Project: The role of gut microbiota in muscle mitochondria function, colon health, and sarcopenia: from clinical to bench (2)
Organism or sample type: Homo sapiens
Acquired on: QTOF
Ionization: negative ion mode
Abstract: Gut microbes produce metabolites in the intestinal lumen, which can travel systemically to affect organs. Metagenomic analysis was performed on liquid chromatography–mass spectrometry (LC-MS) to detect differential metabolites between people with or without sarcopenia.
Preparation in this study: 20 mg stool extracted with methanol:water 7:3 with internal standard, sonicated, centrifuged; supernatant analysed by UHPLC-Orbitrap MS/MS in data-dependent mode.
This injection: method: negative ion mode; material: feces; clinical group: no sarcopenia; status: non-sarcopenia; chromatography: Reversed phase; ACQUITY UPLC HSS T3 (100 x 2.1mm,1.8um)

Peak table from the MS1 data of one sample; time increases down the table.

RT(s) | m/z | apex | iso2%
254 | 326.085 | 4.3e2 | -
254 | 317.114 | 3.4e2 | -
254 | 367.969 | 9.8e2 | -
254 | 263.090 | 8.4e2 | -
254 | 277.084 | 7.1e2 | -
254 | 401.948 | 4.6e2 | -
254 | 403.946 | 4.0e2 | -
254 | 361.055 | 3.8e2 | -
255 | 138.019 | 1.1e3 | -
255 | 583.242 | 1.1e3 | -
255 | 570.251 | 5.5e2 | -
255 | 304.103 | 5.3e2 | -
255 | 103.920 | 4.1e2 | -
255 | 173.118 | 3.7e2 | -
255 | 258.819 | 3.8e2 | -
256 | 1036.993 | 2.9e2 | -
256 | 119.037 | 2.8e2 | -
256 | 122.894 | 4.3e2 | -
256 | 447.203 | 3.6e2 | -
257 | 289.905 | 8.7e2 | -
257 | 291.902 | 7.8e2 | -
257 | 179.841 | 6.9e2 | -
257 | 203.886 | 3.7e2 | -
258 | 317.139 | 7.5e2 | -
258 | 170.884 | 4.8e2 | -
258 | 380.135 | 3.0e2 | -
258 | 482.286 | 2.5e2 | -
258 | 385.168 | 6.9e2 | -
258 | 78.959 | 3.8e2 | -
258 | 514.892 | 2.8e2 | -
259 | 168.914 | 2.7e2 | -
259 | 711.285 | 4.8e2 | -
259 | 247.075 | 3.1e2 | -
260 | 164.066 | 9.8e2 | -
260 | 120.075 | 6.8e2 | -
260 | 293.102 | 5.2e2 | -
261 | 327.908 | 3.4e2 | -
261 | 113.989 | 2.9e2 | -
261 | 160.040 | 6.7e2 | -
261 | 116.050 | 4.9e2 | -
261 | 433.113 | 3.6e2 | -
262 | 246.075 | 5.4e2 | -
262 | 983.991 | 3.1e2 | -
262 | 201.113 | 3.1e2 | -
262 | 693.274 | 6.8e2 | -
262 | 173.013 | 3.4e2 | -
262 | 181.839 | 2.9e2 | -
262 | 181.938 | 2.6e2 | -
263 | 243.124 | 9.7e2 | -
263 | 195.769 | 4.9e2 | -
263 | 234.077 | 3.7e2 | -
263 | 203.886 | 3.3e2 | -
264 | 319.978 | 3.9e2 | -
264 | 447.203 | 3.5e2 | -
264 | 253.828 | 3.3e2 | -
265 | 323.975 | 1.1e3 | -
265 | 245.139 | 9.1e2 | -
265 | 441.828 | 7.6e2 | -
265 | 439.830 | 7.5e2 | -
265 | 232.984 | 7.5e2 | -
265 | 343.212 | 4.6e2 | -
265 | 981.016 | 4.5e2 | -
265 | 194.987 | 4.1e2 | -
265 | 341.985 | 3.9e2 | -
265 | 125.098 | 6.6e2 | -
265 | 292.961 | 3.7e2 | -
265 | 90.035 | 3.3e2 | -
266 | 463.123 | 7.9e2 | -
266 | 546.254 | 6.2e2 | -
266 | 277.969 | 5.4e2 | -
266 | 301.071 | 5.4e2 | -
266 | 217.852 | 5.3e2 | -
266 | 526.119 | 5.0e2 | -
266 | 499.100 | 4.5e2 | -
266 | 503.190 | 8.1e2 | -
267 | 291.641 | 8.2e2 | -
267 | 189.957 | 4.8e2 | -
267 | 117.929 | 2.9e2 | -
268 | 125.874 | 6.9e2 | -
268 | 168.888 | 2.4e2 | -
268 | 481.243 | 4.6e2 | -
268 | 265.105 | 4.2e2 | -
268 | 233.139 | 3.9e2 | -
269 | 183.103 | 5.9e2 | -
269 | 203.129 | 8.0e2 | -
269 | 220.115 | 8.0e2 | -
269 | 392.098 | 5.9e2 | -
269 | 119.037 | 3.7e2 | -
269 | 139.112 | 3.7e2 | -
269 | 166.833 | 2.6e2 | -
270 | 280.124 | 8.6e2 | -
270 | 229.108 | 5.7e2 | -
270 | 281.869 | 4.4e2 | -
270 | 92.929 | 2.7e2 | -
270 | 273.170 | 5.3e2 | -
270 | 77.040 | 4.7e2 | -
270 | 184.883 | 3.1e2 | -
271 | 144.045 | 3.5e2 | -
271 | 268.953 | 2.5e2 | -
271 | 159.072 | 4.6e2 | -
